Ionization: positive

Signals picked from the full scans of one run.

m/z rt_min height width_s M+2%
575.346 3.92 7.1e3 2 -
759.792 3.92 6.5e3 2 -
584.123 3.93 2.2e4 2 -
585.109 3.93 1.8e4 2 -
585.360 3.93 1.8e4 2 -
583.871 3.93 1.7e4 2 -
772.481 3.93 8.2e3 2 -
584.623 3.93 6.6e3 2 -
579.615 3.93 5.3e3 2 -
760.582 3.94 2.9e4 23 -
595.128 3.94 2.7e4 2 -
596.367 3.94 2.2e4 2 -
594.879 3.94 2.2e4 2 -
596.118 3.94 2.0e4 2 -
787.155 3.94 9.8e3 2 62
595.633 3.94 7.4e3 2 -
590.873 3.94 7.2e3 2 -
596.867 3.94 7.1e3 2 -
787.833 3.94 6.3e3 2 -
788.805 3.94 6.1e3 4 -
606.136 3.95 2.6e4 2 -
607.371 3.95 2.2e4 2 -
605.887 3.95 2.2e4 2 -
607.126 3.95 1.9e4 2 -
606.635 3.95 8.6e3 2 -
607.874 3.95 7.3e3 2 -
782.564 3.96 1.2e4 15 -
786.600 3.96 1.1e4 16 -
608.621 3.96 1.0e4 2 -
801.835 3.96 9.3e3 2 -
601.876 3.96 5.8e3 2 -
617.142 3.96 3.5e4 2 -
616.889 3.96 2.6e4 2 -
618.383 3.96 2.5e4 2 -
618.129 3.96 2.1e4 2 -
619.372 3.96 1.1e4 2 -
617.642 3.96 9.3e3 2 -
816.508 3.96 9.1e3 2 -
784.581 3.96 7.8e3 20 -
612.886 3.96 7.4e3 2 -
498.109 3.96 6.9e3 2 -
498.311 3.96 6.2e3 2 -
629.387 3.97 3.0e4 2 -
831.183 3.97 1.0e4 2 -
623.895 3.97 8.8e3 2 -
618.880 3.97 8.1e3 2 -
506.128 3.97 7.2e3 2 -
505.925 3.97 5.9e3 1 -
628.149 3.97 3.5e4 2 -
627.899 3.97 2.7e4 2 -
629.138 3.97 2.4e4 2 -
628.650 3.97 1.2e4 2 -
506.917 3.97 1.1e4 2 -
507.117 3.97 1.0e4 2 -
629.889 3.97 9.6e3 2 -
832.834 3.97 7.5e3 2 -
623.640 3.97 6.5e3 2 -
639.157 3.98 4.3e4 2 -
640.394 3.98 3.6e4 2 -
639.406 3.98 3.2e4 2 -
640.141 3.98 2.7e4 2 -
515.921 3.98 2.0e4 2 -
639.655 3.98 1.6e4 2 -
641.637 3.98 1.5e4 2 -
630.631 3.98 1.4e4 2 -
797.108 3.98 1.3e4 3 -
514.936 3.98 1.2e4 2 -
634.899 3.98 1.2e4 2 -
847.511 3.98 1.2e4 2 -
640.896 3.98 1.1e4 2 -
630.382 3.98 1.0e4 3 -
512.514 3.98 9.9e3 2 -
516.712 3.98 9.5e3 2 -
514.732 3.98 8.5e3 2 -
515.131 3.98 8.0e3 2 -
512.317 3.98 7.6e3 1 -
508.113 3.98 7.5e3 2 -
721.439 3.98 7.3e3 2 -
272.936 3.98 7.1e3 3 -
160.985 3.98 6.6e3 4 -
658.618 3.98 6.6e3 3 -
636.135 3.98 6.0e3 1 -
512.719 3.98 5.5e3 2 -
516.322 3.98 5.5e3 2 -
524.930 3.98 1.6e4 2 -
515.717 3.98 1.6e4 2 -
516.916 3.98 1.4e4 2 -
845.856 3.98 1.2e4 3 -
841.395 3.98 1.1e4 3 -
511.525 3.98 7.7e3 2 -
634.646 3.98 6.9e3 2 -
650.161 3.99 5.8e4 2 -
651.403 3.99 4.8e4 2 -
649.911 3.99 4.4e4 2 -
651.152 3.99 3.3e4 2 -
524.726 3.99 2.6e4 2 -
524.527 3.99 2.3e4 2 -
650.662 3.99 2.0e4 2 -
523.740 3.99 1.9e4 2 -
525.719 3.99 1.7e4 2 -
523.535 3.99 1.5e4 2 -
651.901 3.99 1.5e4 2 -
860.535 3.99 1.5e4 1 -
523.937 3.99 1.4e4 2 -
525.521 3.99 1.4e4 2 -
645.903 3.99 1.2e4 2 -
525.924 3.99 1.2e4 1 -
641.895 3.99 1.1e4 2 -
721.293 3.99 9.5e3 4 -
521.120 3.99 9.4e3 2 -
525.128 3.99 7.7e3 2 -
520.131 3.99 7.5e3 2 -
526.503 3.99 6.7e3 1 -
783.565 3.99 6.0e3 9 -
533.733 3.99 2.6e4 2 -
532.744 3.99 2.3e4 2 -
529.135 3.99 1.2e4 2 -
533.935 3.99 1.2e4 2 -
520.329 3.99 1.1e4 2 -
529.923 3.99 1.1e4 2 -
862.180 3.99 9.7e3 2 -
657.159 3.99 9.6e3 2 -
532.942 3.99 8.8e3 2 -
653.879 3.99 6.3e3 2 -
520.531 3.99 6.2e3 2 -
658.399 3.99 5.6e3 2 -
653.629 3.99 5.3e3 2 -
661.169 4.00 5.9e4 2 -
662.407 4.00 5.1e4 2 -
660.922 4.00 4.4e4 2 -
662.153 4.00 3.9e4 2 -
533.533 4.00 3.9e4 2 -
532.543 4.00 3.3e4 2 -
533.331 4.00 3.2e4 2 -
663.650 4.00 2.6e4 2 -
534.528 4.00 2.4e4 2 -
532.341 4.00 2.2e4 2 -
661.669 4.00 2.2e4 2 -
534.729 4.00 1.9e4 2 -
875.212 4.00 1.9e4 2 -
662.909 4.00 1.8e4 2 -
534.325 4.00 1.8e4 2 -
542.742 4.00 1.7e4 2 -
656.910 4.00 1.6e4 3 -
663.903 4.00 1.6e4 2 -
530.127 4.00 1.4e4 2 -
841.282 4.00 1.4e4 3 -
538.730 4.00 1.3e4 2 -
876.867 4.00 1.2e4 1 -
530.326 4.00 8.8e3 2 -
534.927 4.00 7.5e3 1 -
664.636 4.00 6.0e3 1 -
538.510 4.00 5.4e3 2 -
673.415 4.00 5.8e4 2 -
542.338 4.00 5.7e4 2 -
671.924 4.00 5.0e4 2 -
542.138 4.00 4.9e4 2 -
673.162 4.00 4.7e4 2 -
541.348 4.00 4.6e4 2 -
542.539 4.00 4.0e4 2 -
543.331 4.00 3.6e4 2 -
541.148 4.00 3.3e4 2 -
541.548 4.00 3.1e4 2 -
543.130 4.00 2.7e4 2 -
889.886 4.00 2.7e4 2 -
672.678 4.00 2.6e4 2 -
673.916 4.00 2.1e4 2 -
674.407 4.00 2.1e4 2 -
538.931 4.00 2.0e4 2 -
537.943 4.00 1.7e4 2 -
667.915 4.00 1.6e4 2 -
541.748 4.00 1.3e4 2 -
724.424 4.00 1.2e4 4 -
539.133 4.00 1.1e4 2 -
688.649 4.00 1.0e4 2 -
667.668 4.00 9.6e3 2 -
659.402 4.00 8.2e3 2 -
892.538 4.00 8.2e3 2 -
893.530 4.00 7.1e3 2 -
550.153 4.01 6.2e4 2 -
550.941 4.01 5.9e4 2 -
684.169 4.01 5.4e4 2 -
682.929 4.01 5.3e4 2 -
551.344 4.01 5.2e4 2 -
550.354 4.01 4.6e4 2 -
549.951 4.01 4.5e4 2 -
683.685 4.01 3.1e4 2 -
552.334 4.01 2.9e4 2 -
674.658 4.01 2.8e4 2 -
551.545 4.01 2.7e4 2 -
547.736 4.01 2.3e4 2 -
891.868 4.01 2.2e4 3 -
684.918 4.01 2.1e4 2 -
550.555 4.01 1.9e4 2 -
678.923 4.01 1.8e4 2 -
547.535 4.01 1.7e4 2 -
892.206 4.01 1.6e4 2 -
552.536 4.01 1.4e4 2 -
544.321 4.01 1.4e4 2 -
556.120 4.01 8.4e3 2 -
279.095 4.01 5.3e4 1 -
904.560 4.02 2.5e4 2 -
685.411 4.02 2.3e4 2 -
906.209 4.02 1.7e4 3 -
546.547 4.02 1.5e4 2 -
255.942 4.02 1.3e4 3 -
552.921 4.02 1.3e4 2 -
553.320 4.02 1.1e4 2 -
686.899 4.02 8.7e3 2 -
686.649 4.02 7.1e3 2 -
677.143 4.02 6.0e3 2 -
695.680 4.03 6.0e4 2 -
569.157 4.03 4.6e4 1 -
560.740 4.03 4.6e4 2 -
696.665 4.03 3.9e4 3 -
919.232 4.03 3.7e4 2 -
706.933 4.03 3.7e4 2 -
559.358 4.03 3.4e4 2 -
695.929 4.03 3.1e4 2 -
564.556 4.03 2.7e4 2 -
920.887 4.03 2.5e4 2 -
565.143 4.03 2.4e4 1 -
555.349 4.03 2.3e4 2 -
561.344 4.03 2.2e4 2 -
689.931 4.03 2.1e4 2 -
556.741 4.03 1.9e4 2 -
562.126 4.03 1.7e4 2 -
690.181 4.03 1.4e4 2 -
697.906 4.03 1.3e4 2 -
564.927 4.03 1.3e4 2 -
702.162 4.03 1.2e4 1 -
557.322 4.03 1.2e4 2 -
697.657 4.03 1.1e4 2 -
691.156 4.03 1.0e4 2 -
564.760 4.03 9.9e3 1 -
699.410 4.03 9.7e3 1 -
561.523 4.03 9.4e3 2 -
670.403 4.03 8.1e3 3 -
893.853 4.03 5.8e3 2 -
706.181 4.03 6.7e4 2 -
569.547 4.03 6.7e4 2 -
569.948 4.03 6.2e4 3 -
933.912 4.03 4.9e4 2 -
707.676 4.03 4.6e4 2 -
564.354 4.03 3.8e4 2 -
565.346 4.03 3.6e4 2 -
935.563 4.03 3.5e4 2 -
565.548 4.03 2.8e4 1 -
570.529 4.03 2.6e4 2 -
934.916 4.03 2.6e4 2 -
561.926 4.03 2.5e4 2 -
700.936 4.03 2.4e4 3 -
711.936 4.03 2.3e4 2 -
578.155 4.03 2.2e4 2 -
557.540 4.03 2.1e4 1 -
570.930 4.03 1.9e4 2 -
705.939 4.03 1.8e4 2 -
937.215 4.03 1.8e4 1 -
701.186 4.03 1.6e4 2 -
573.730 4.03 1.3e4 2 -
570.329 4.03 1.3e4 1 -
571.130 4.03 1.3e4 2 -
935.248 4.03 1.1e4 1 -
690.898 4.03 8.9e3 3 -
567.128 4.03 8.2e3 1 -
679.423 4.03 8.0e3 2 -
710.411 4.03 7.9e3 2 -
711.413 4.03 7.7e3 1 -
577.960 4.04 5.6e4 2 -
948.584 4.04 5.5e4 2 -
716.702 4.04 4.9e4 2 -
576.970 4.04 4.5e4 2 -
717.941 4.04 4.5e4 2 -
950.238 4.04 4.4e4 1 -
573.162 4.04 4.2e4 2 -
573.951 4.04 3.7e4 2 -
718.932 4.04 3.5e4 2 -
579.539 4.04 3.4e4 3 -
573.362 4.04 3.3e4 2 -
574.354 4.04 3.1e4 2 -
578.955 4.04 3.0e4 2 -
572.960 4.04 2.8e4 2 -
579.745 4.04 2.5e4 1 -
719.171 4.04 1.7e4 1 -
569.326 4.04 1.6e4 3 -
574.931 4.04 1.6e4 2 -
951.890 4.04 1.6e4 2 -
581.536 4.04 1.5e4 1 -
579.134 4.04 1.5e4 2 -
708.911 4.04 1.5e4 2 -
579.932 4.04 1.4e4 2 -
953.872 4.04 1.4e4 2 -
708.661 4.04 1.3e4 1 -
712.917 4.04 1.2e4 2 -
951.574 4.04 1.0e4 2 -
963.261 4.04 5.5e4 2 -
718.684 4.04 5.3e4 2 -
582.957 4.04 5.1e4 2 -
728.948 4.04 4.5e4 2 -
582.756 4.04 3.8e4 1 -
583.156 4.04 3.2e4 2 -
722.946 4.04 2.9e4 2 -
579.332 4.04 2.3e4 3 -
598.559 4.04 2.2e4 2 -
966.567 4.04 2.0e4 2 -
589.743 4.04 1.9e4 2 -
721.421 4.04 1.5e4 3 -
583.732 4.04 1.4e4 2 -
719.915 4.04 1.4e4 2 -
710.166 4.04 1.2e4 2 -
583.533 4.04 1.0e4 1 -
585.775 4.05 5.8e4 2 -
729.690 4.05 5.6e4 2 -
581.965 4.05 4.8e4 2 -
591.560 4.05 4.5e4 1 -
587.757 4.05 4.2e4 2 -
588.353 4.05 4.1e4 2 -
964.915 4.05 4.0e4 2 -
729.440 4.05 4.0e4 2 -
588.141 4.05 3.3e4 2 -
588.541 4.05 3.0e4 2 -
741.199 4.05 2.0e4 2 -
600.146 4.05 2.0e4 2 -
730.922 4.05 1.9e4 2 -
723.200 4.05 1.9e4 2 -
580.754 4.05 1.9e4 1 -
730.182 4.05 1.8e4 2 -
591.340 4.05 1.8e4 2 -
968.216 4.05 1.7e4 1 -
571.749 4.05 1.7e4 1 -
588.737 4.05 1.5e4 2 -
732.679 4.05 1.5e4 2 -
587.938 4.05 1.4e4 2 -
721.167 4.05 1.4e4 2 -
730.674 4.05 1.4e4 1 -
592.336 4.05 1.3e4 2 -
725.425 4.05 1.1e4 2 -
977.938 4.05 6.1e4 2 -
740.693 4.05 6.0e4 2 -
591.759 4.05 5.8e4 2 -
739.954 4.05 5.0e4 2 -
979.591 4.05 4.7e4 2 -
596.947 4.05 4.6e4 2 -
590.973 4.05 4.5e4 1 -
740.447 4.05 4.4e4 3 -
591.961 4.05 4.1e4 2 -
597.347 4.05 4.0e4 2 -
607.368 4.05 2.8e4 3 -
733.956 4.05 2.6e4 1 -
599.149 4.05 2.4e4 2 -
584.158 4.05 2.4e4 2 -
734.206 4.05 2.0e4 1 -
981.241 4.05 2.0e4 1 -
596.747 4.05 1.9e4 2 -
741.682 4.05 1.8e4 2 -
592.542 4.05 1.8e4 2 -
597.546 4.05 1.8e4 2 -
982.890 4.05 1.6e4 1 -
982.238 4.05 1.4e4 1 -
496.141 4.05 1.4e4 1 -
714.434 4.05 1.4e4 3 -
734.932 4.05 1.2e4 1 -
593.743 4.05 1.2e4 1 -
584.736 4.05 1.1e4 2 -
139.987 4.05 9.6e3 38 -
600.570 4.06 6.5e4 2 -
992.614 4.06 6.4e4 2 -
605.366 4.06 6.0e4 2 -
994.263 4.06 4.9e4 2 -
600.366 4.06 4.7e4 2 -
600.771 4.06 4.5e4 2 -
606.151 4.06 4.0e4 2 -
605.748 4.06 3.9e4 2 -
604.571 4.06 3.6e4 2 -
507.147 4.06 3.3e4 2 -
996.250 4.06 3.0e4 2 -
585.963 4.06 3.0e4 2 -
592.964 4.06 2.9e4 2 -
997.895 4.06 2.7e4 2 -
608.950 4.06 2.7e4 2 -
605.552 4.06 2.6e4 2 -
589.361 4.06 2.5e4 1 -
506.971 4.06 2.5e4 2 -
506.146 4.06 2.4e4 2 -
741.931 4.06 2.3e4 2 -
743.432 4.06 2.3e4 2 -
745.218 4.06 2.3e4 2 -
998.236 4.06 2.1e4 1 -
580.553 4.06 2.1e4 1 -
743.180 4.06 2.1e4 2 -
754.687 4.06 2.1e4 1 -
503.647 4.06 1.5e4 1 -
504.305 4.06 1.4e4 2 -
498.976 4.06 1.4e4 1 -
987.602 4.06 1.3e4 1 -
599.578 4.06 6.7e4 2 -
751.701 4.06 6.5e4 2 -
605.961 4.06 6.1e4 2 -
751.950 4.06 5.5e4 2 -
608.581 4.06 5.3e4 2 -
